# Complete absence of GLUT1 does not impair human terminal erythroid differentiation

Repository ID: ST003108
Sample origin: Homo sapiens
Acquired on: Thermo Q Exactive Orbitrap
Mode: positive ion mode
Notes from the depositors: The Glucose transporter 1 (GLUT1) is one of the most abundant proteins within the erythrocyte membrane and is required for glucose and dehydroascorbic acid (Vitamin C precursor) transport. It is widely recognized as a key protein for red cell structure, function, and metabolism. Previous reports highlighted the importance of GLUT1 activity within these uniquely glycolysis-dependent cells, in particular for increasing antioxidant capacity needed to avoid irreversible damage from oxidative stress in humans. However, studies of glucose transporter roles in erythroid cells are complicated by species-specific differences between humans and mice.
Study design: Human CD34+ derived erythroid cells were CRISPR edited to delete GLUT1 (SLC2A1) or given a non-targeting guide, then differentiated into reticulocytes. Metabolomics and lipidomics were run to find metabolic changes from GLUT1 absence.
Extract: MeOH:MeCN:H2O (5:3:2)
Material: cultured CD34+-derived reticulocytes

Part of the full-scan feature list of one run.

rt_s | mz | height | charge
83 | 103.0507 | 9.9e3 | -
83 | 85.0848 | 9.2e3 | -
83 | 151.1480 | 8.4e3 | -
83 | 140.9855 | 8.3e3 | -
83 | 141.0658 | 8.2e3 | -
83 | 367.1496 | 7.2e3 | -
83 | 97.0091 | 7.0e3 | -
84 | 79.0187 | 2.2e5 | -
84 | 125.9864 | 1.0e5 | -
84 | 84.9604 | 6.7e4 | -
84 | 128.0194 | 4.9e4 | -
84 | 82.0145 | 3.3e4 | -
84 | 195.0994 | 1.2e4 | -
84 | 101.5092 | 1.1e4 | -
84 | 163.9980 | 1.0e4 | -
84 | 123.0406 | 9.3e3 | -
84 | 164.9950 | 9.3e3 | -
84 | 113.0350 | 9.2e3 | -
84 | 173.1172 | 8.0e3 | -
84 | 70.0135 | 1.7e5 | -
84 | 120.0238 | 6.0e4 | -
84 | 69.0456 | 3.8e4 | -
84 | 83.0382 | 2.3e4 | -
84 | 100.0248 | 1.7e4 | -
84 | 111.1173 | 8.9e3 | -
84 | 111.9848 | 7.4e3 | -
85 | 71.0300 | 7.5e4 | -
85 | 121.9718 | 3.5e4 | -
85 | 155.9744 | 2.5e4 | -
85 | 143.9968 | 1.8e4 | -
85 | 142.9592 | 1.6e4 | -
85 | 102.0343 | 1.5e4 | -
85 | 91.0578 | 1.3e4 | -
85 | 125.0027 | 1.3e4 | -
85 | 98.9562 | 1.3e4 | -
85 | 87.5063 | 1.1e4 | -
85 | 102.0635 | 1.0e4 | -
85 | 684.2022 | 8.8e3 | -
85 | 130.0081 | 9.3e4 | -
85 | 139.9632 | 4.0e4 | -
